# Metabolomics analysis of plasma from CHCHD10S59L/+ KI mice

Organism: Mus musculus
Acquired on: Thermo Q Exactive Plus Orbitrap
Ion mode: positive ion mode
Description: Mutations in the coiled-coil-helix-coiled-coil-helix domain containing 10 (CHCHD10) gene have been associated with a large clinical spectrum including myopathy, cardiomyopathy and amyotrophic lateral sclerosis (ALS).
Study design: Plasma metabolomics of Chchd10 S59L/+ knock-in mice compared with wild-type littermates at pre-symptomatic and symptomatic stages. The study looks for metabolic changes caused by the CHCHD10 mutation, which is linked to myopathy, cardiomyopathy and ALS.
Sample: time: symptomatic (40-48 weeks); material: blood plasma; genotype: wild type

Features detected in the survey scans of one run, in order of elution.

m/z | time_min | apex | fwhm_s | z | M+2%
737.362 | 6.20 | 1.9e6 | 22 | 1 | -
210.111 | 6.20 | 5.1e5 | 8 | - | -
226.862 | 6.21 | 1.0e6 | 5 | - | -
805.851 | 6.22 | 1.9e6 | 5 | - | -
737.862 | 6.22 | 1.1e6 | 15 | - | -
221.026 | 6.22 | 6.4e5 | 2 | - | -
669.374 | 6.23 | 6.7e5 | 5 | - | -
226.989 | 6.23 | 2.3e6 | 3 | - | -
228.085 | 6.23 | 1.3e6 | 21 | - | -
158.986 | 6.23 | 8.8e5 | 4 | - | -
227.043 | 6.23 | 8.3e5 | 4 | - | -
330.141 | 6.25 | 1.1e6 | 3 | - | -
308.159 | 6.25 | 1.0e6 | 3 | - | -
685.965 | 6.25 | 8.1e5 | 6 | - | -
198.975 | 6.25 | 3.7e6 | 3 | 1 | -
128.071 | 6.25 | 8.0e5 | 2 | - | -
286.177 | 6.25 | 6.6e5 | 2 | - | -
402.938 | 6.25 | 6.3e5 | 3 | - | -
334.950 | 6.26 | 1.8e6 | 2 | - | -
103.055 | 6.26 | 1.6e6 | 6 | - | -
617.977 | 6.26 | 1.1e6 | 5 | 1 | -
266.962 | 6.26 | 1.0e6 | 2 | - | -
549.989 | 6.26 | 1.9e6 | 5 | 1 | -
482.001 | 6.26 | 1.7e6 | 5 | - | -
414.014 | 6.26 | 1.3e6 | 5 | 1 | -
278.038 | 6.26 | 9.9e5 | 6 | - | -
753.953 | 6.26 | 7.8e5 | 5 | - | -
779.405 | 6.26 | 7.0e5 | 6 | - | -
268.963 | 6.28 | 9.6e5 | 6 | - | -
178.993 | 6.28 | 8.0e5 | 6 | - | -
352.898 | 6.28 | 1.6e6 | 8 | - | -
121.085 | 6.28 | 1.4e6 | 5 | - | -
150.059 | 6.29 | 5.4e5 | 2 | - | -
200.975 | 6.29 | 9.0e5 | 7 | - | -
855.944 | 6.30 | 5.5e5 | 5 | 1 | -
787.956 | 6.30 | 1.9e6 | 6 | 1 | -
719.968 | 6.30 | 1.9e6 | 7 | - | -
431.115 | 6.30 | 9.3e5 | 4 | - | -
118.066 | 6.30 | 7.5e5 | 9 | - | -
652.983 | 6.30 | 6.7e5 | 5 | - | -
363.128 | 6.30 | 6.0e5 | 4 | - | -
86.061 | 6.30 | 5.3e5 | 6 | - | -
146.082 | 6.31 | 3.3e6 | 5 | - | -
169.986 | 6.31 | 1.6e6 | 4 | - | -
218.920 | 6.31 | 1.5e6 | 5 | - | -
136.048 | 6.31 | 7.0e5 | 12 | - | -
302.013 | 6.31 | 5.2e5 | 3 | - | -
230.064 | 6.32 | 2.2e6 | 4 | - | -
162.076 | 6.32 | 1.5e6 | 25 | - | -
104.071 | 6.32 | 5.7e5 | 4 | - | -
74.097 | 6.32 | 5.5e5 | 6 | - | -
651.980 | 6.32 | 3.1e6 | 6 | - | -
533.106 | 6.32 | 1.6e6 | 3 | 1 | -
106.087 | 6.32 | 1.4e6 | 5 | - | -
82.946 | 6.32 | 8.6e5 | 4 | - | -
217.093 | 6.32 | 7.4e5 | 5 | - | -
584.995 | 6.32 | 6.2e5 | 5 | - | -
80.949 | 6.32 | 2.7e6 | 4 | - | -
116.071 | 6.32 | 2.3e6 | 5 | - | -
83.061 | 6.32 | 1.2e6 | 7 | - | -
74.061 | 6.32 | 8.5e5 | 23 | - | -
737.070 | 6.32 | 6.7e5 | 3 | 1 | -
805.058 | 6.32 | 6.3e5 | 3 | - | -
354.896 | 6.32 | 5.4e5 | 4 | - | -
329.143 | 6.33 | 3.1e6 | 3 | 1 | -
397.131 | 6.33 | 3.1e6 | 4 | 1 | -
465.118 | 6.33 | 1.7e6 | 3 | 1 | -
601.094 | 6.33 | 1.4e6 | 3 | 1 | -
144.066 | 6.33 | 1.1e6 | 8 | - | -
669.082 | 6.33 | 1.1e6 | 3 | 1 | -
158.118 | 6.33 | 6.4e5 | 7 | - | -
329.244 | 6.33 | 5.5e5 | 3 | - | -
447.110 | 6.33 | 5.3e5 | 3 | - | -
633.971 | 6.33 | 5.3e5 | 3 | - | -
565.984 | 6.33 | 6.7e5 | 5 | - | -
114.067 | 6.34 | 1.1e6 | 5 | - | -
281.905 | 6.34 | 7.0e5 | 4 | - | -
126.022 | 6.34 | 6.8e5 | 2 | - | -
305.962 | 6.34 | 6.5e5 | 4 | - | -
294.033 | 6.34 | 8.1e5 | 3 | - | -
451.991 | 6.34 | 8.1e5 | 4 | - | -
430.009 | 6.34 | 6.9e5 | 5 | - | -
497.996 | 6.34 | 5.5e5 | 3 | - | -
61.041 | 6.35 | 1.4e6 | 6 | - | -
194.023 | 6.35 | 1.3e6 | 7 | - | -
150.059 | 6.35 | 9.4e5 | 5 | - | -
136.112 | 6.35 | 1.1e6 | 8 | - | -
172.134 | 6.35 | 6.7e5 | 19 | - | -
114.067 | 6.36 | 1.1e6 | 15 | - | -
123.100 | 6.36 | 7.2e5 | 8 | - | -
150.128 | 6.36 | 6.2e5 | 8 | - | -
191.107 | 6.36 | 5.1e5 | 3 | - | -
252.075 | 6.36 | 2.8e6 | 2 | 1 | -
312.108 | 6.36 | 2.0e6 | 2 | 1 | -
230.093 | 6.36 | 5.1e5 | 2 | - | -
194.115 | 6.36 | 1.1e6 | 21 | - | -
526.294 | 6.36 | 7.8e5 | 8 | - | -
268.116 | 6.36 | 5.5e5 | 2 | - | -
242.129 | 6.36 | 5.3e5 | 2 | - | -
301.213 | 6.37 | 1.6e6 | 3 | 1 | -
